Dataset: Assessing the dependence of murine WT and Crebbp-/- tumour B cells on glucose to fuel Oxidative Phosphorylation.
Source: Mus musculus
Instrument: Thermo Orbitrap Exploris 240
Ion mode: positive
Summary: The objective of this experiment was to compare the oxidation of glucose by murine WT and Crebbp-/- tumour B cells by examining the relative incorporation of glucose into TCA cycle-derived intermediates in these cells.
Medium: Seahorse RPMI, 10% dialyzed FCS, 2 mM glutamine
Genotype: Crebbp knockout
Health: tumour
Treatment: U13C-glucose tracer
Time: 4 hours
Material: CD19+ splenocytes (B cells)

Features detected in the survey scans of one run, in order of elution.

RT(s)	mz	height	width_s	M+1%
1046	252.049	5.2e4	18	-
1046	97.076	5.0e4	23	-
1047	212.090	5.6e5	10	-
1048	174.947	5.4e4	38	-
1049	171.959	5.5e4	49	-
1052	257.153	7.7e4	104	-
1053	194.118	1.0e6	15	-
1054	213.092	1.9e5	152	-
1054	124.041	5.4e4	65	-
1054	428.276	4.9e4	85	-
1056	212.109	8.8e4	23	-
1056	212.078	8.6e4	20	-
1056	212.114	5.2e4	12	-
1057	213.095	5.0e5	181	-
1058	198.001	7.5e4	178	-
1058	348.025	5.4e4	22	-
1059	186.124	4.3e5	31	-
1059	196.080	7.4e4	144	-
1060	118.086	5.8e5	18	-
1060	102.055	5.5e5	15	-
1060	382.201	1.7e5	94	-
1060	425.179	8.4e4	95	-
1061	212.089	4.5e5	6	-
1061	168.069	8.1e4	130	-
1061	256.166	4.7e4	25	-
1062	292.142	1.4e5	124	-
1063	97.991	4.8e5	22	-
1063	203.007	5.8e4	177	-
1064	250.994	5.6e4	109	-
1065	212.137	8.9e4	30	-
1065	100.074	6.1e4	42	-
1065	407.193	5.6e4	22	-
1065	197.009	5.4e4	81	-
1066	215.094	2.5e5	72	-
1067	175.133	7.5e4	47	-
1067	212.088	5.2e5	14	-
1070	102.055	5.5e5	17	-
1070	174.001	7.0e4	76	-
1070	232.118	4.7e4	123	-
1072	195.974	6.5e4	162	-
1072	254.064	5.8e4	117	-
1073	194.118	1.0e6	19	-
1073	300.645	4.7e5	224	-
1073	195.088	1.2e5	169	-
1074	123.040	3.8e5	15	-
1075	164.067	5.8e4	171	-
1075	219.983	4.9e4	125	-
1076	212.102	5.3e5	161	7
1076	156.077	5.0e4	22	-
1077	450.011	5.2e4	91	-
1078	101.079	4.0e5	15	-
1078	250.042	6.3e4	40	-
1080	95.061	9.1e5	5	-
1080	212.100	5.8e5	40	-
1080	212.089	5.1e5	22	-
1080	118.087	4.3e5	4	-
1080	219.971	7.2e4	133	-
1081	97.991	5.0e5	68	-
1081	186.124	3.7e5	20	-
1081	172.097	5.2e4	27	-
1083	162.076	1.7e5	745	-
1083	143.082	5.1e4	19	-
1085	95.061	9.4e5	8	-
1086	214.099	5.1e5	19	-
1086	275.091	1.4e5	169	-
1086	84.044	9.6e4	205	-
1086	170.096	7.4e4	33	-
1087	271.144	2.1e5	23	-
1087	242.158	6.1e4	86	-
1088	212.053	8.4e4	56	-
1088	297.960	5.3e4	6	-
1089	212.090	5.6e5	14	-
1089	175.133	5.6e4	14	-
1090	185.092	9.8e4	261	-
1090	124.041	6.8e4	76	-
1090	141.051	5.5e4	164	-
1091	233.968	6.8e4	110	-
1092	212.081	7.6e4	13	-
1093	95.061	8.8e5	20	-
1093	123.040	3.7e5	10	5
1093	98.071	1.1e5	6	-
1093	158.081	5.1e4	18	-
1094	212.088	5.7e5	30	-
1094	118.086	5.3e5	10	-
1094	256.984	5.3e4	84	-
1095	194.118	8.8e5	10	-
1096	126.055	1.1e5	253	-
1096	155.982	7.5e4	140	-
1099	291.640	5.4e5	227	-
1100	102.055	5.6e5	23	-
1100	212.113	5.7e4	8	-
1100	212.111	5.5e4	37	-
1101	123.040	3.7e5	6	-
1104	212.137	7.8e4	13	-
1107	102.055	5.6e5	4	-
1107	212.139	6.5e4	27	-
1108	94.065	7.3e4	90	-
1108	212.054	5.3e4	13	-
1112	194.085	1.0e6	10	-
1112	212.052	7.3e4	13	-
